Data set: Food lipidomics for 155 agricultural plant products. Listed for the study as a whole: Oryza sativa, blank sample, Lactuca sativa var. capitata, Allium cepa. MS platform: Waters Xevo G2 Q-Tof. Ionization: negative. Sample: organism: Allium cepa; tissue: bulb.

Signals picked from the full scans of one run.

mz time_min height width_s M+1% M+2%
159.972 9.70 1.8e2 4 - -
138.017 9.70 1.8e2 5 - -
134.034 9.71 2.2e2 5 - -
121.039 9.71 1.8e2 2 - -
672.463 9.72 3.0e2 2 - -
219.842 9.72 3.9e2 2 - -
134.891 9.72 1.9e2 1 - -
181.938 9.73 3.0e2 2 - -
127.049 9.73 2.1e2 2 - -
255.823 9.74 4.8e2 1 - -
698.491 9.74 1.8e2 3 - -
139.005 9.74 1.7e2 3 - -
187.942 9.74 3.3e2 2 - -
142.883 9.74 3.9e2 2 - -
695.477 9.74 3.2e2 2 - -
696.476 9.74 2.7e2 2 - -
672.468 9.75 3.7e2 1 - -
324.718 9.75 2.4e2 4 - -
107.025 9.75 3.1e2 2 - -
110.036 9.76 1.8e2 2 - -
671.475 9.78 4.8e2 3 - -
199.806 9.78 2.6e2 2 - -
197.810 9.78 2.6e2 2 - -
146.967 9.78 2.0e2 2 - -
121.024 9.78 1.8e2 2 - -
146.962 9.79 3.0e2 1 - -
127.048 9.79 2.6e2 2 - -
221.840 9.79 2.2e2 1 - -
136.050 9.79 2.0e2 2 - -
670.450 9.79 5.8e2 2 - -
157.931 9.79 3.7e2 2 - -
134.033 9.79 2.9e2 2 - -
124.052 9.80 5.5e2 2 - -
320.717 9.81 4.6e2 3 - -
195.810 9.81 3.8e2 6 - -
672.466 9.81 3.4e2 2 - -
219.846 9.81 3.0e2 4 - -
187.941 9.81 2.0e2 2 - -
255.822 9.81 1.8e2 3 - -
159.974 9.81 1.8e2 5 - -
322.714 9.81 4.2e2 4 - -
286.751 9.81 2.3e2 5 - -
134.898 9.81 1.9e2 2 - -
324.714 9.82 1.9e2 3 - -
197.807 9.83 5.6e2 3 - -
195.810 9.83 3.2e2 5 - -
125.037 9.83 2.0e2 2 - -
157.933 9.84 3.8e2 2 - -
231.930 9.85 2.6e2 1 - -
201.955 9.85 4.2e2 2 - -
691.435 9.85 3.9e2 9 - -
169.876 9.86 2.3e2 4 - -
320.718 9.86 4.6e2 6 - -
430.639 9.86 2.4e2 2 - -
187.945 9.86 2.0e2 3 - -
693.458 9.87 3.5e2 5 - -
257.814 9.88 1.7e2 4 - -
691.440 9.89 5.2e2 2 - -
697.477 9.89 2.7e2 5 - -
123.053 9.89 2.4e2 4 - -
101.933 9.89 4.2e2 2 - -
219.842 9.91 3.6e2 4 - -
243.952 9.91 2.6e2 3 - -
150.065 9.91 2.6e2 2 - -
199.805 9.91 2.4e2 4 - -
322.716 9.93 5.9e2 2 - -
106.041 9.93 2.6e2 5 - -
692.442 9.93 2.1e2 8 - -
187.941 9.93 1.8e2 2 - -
142.880 9.94 4.6e2 3 - -
101.936 9.94 2.1e2 2 - -
146.966 9.95 2.6e2 3 - -
318.718 9.96 1.8e2 2 - -
693.445 9.96 4.7e2 2 - -
195.810 9.96 3.6e2 3 - -
691.424 9.97 4.8e2 2 - -
181.939 9.97 2.4e2 2 - -
673.482 9.97 2.2e2 2 - -
144.882 9.98 5.0e2 5 - -
146.962 9.98 2.6e2 3 - -
136.048 9.98 3.3e2 3 - -
670.453 9.98 5.1e2 3 - -
322.717 9.98 4.2e2 2 - -
106.038 9.98 2.3e2 2 - -
221.843 9.99 3.5e2 3 - -
255.823 9.99 2.1e2 2 - -
201.951 9.99 3.0e2 1 - -
692.425 9.99 2.6e2 2 - -
695.462 10.00 2.7e2 2 - -
324.706 10.00 3.9e2 2 - -
219.850 10.00 2.7e2 2 - -
755.434 10.00 1.8e2 2 - -
106.041 10.01 2.1e2 4 - -
672.467 10.01 3.4e2 1 - -
276.918 10.01 2.1e2 4 - -
691.422 10.02 2.9e2 3 - -
123.054 10.02 2.6e2 2 - -
692.432 10.03 2.5e2 2 - -
318.720 10.03 1.8e2 4 - -
322.712 10.03 5.9e2 2 - -
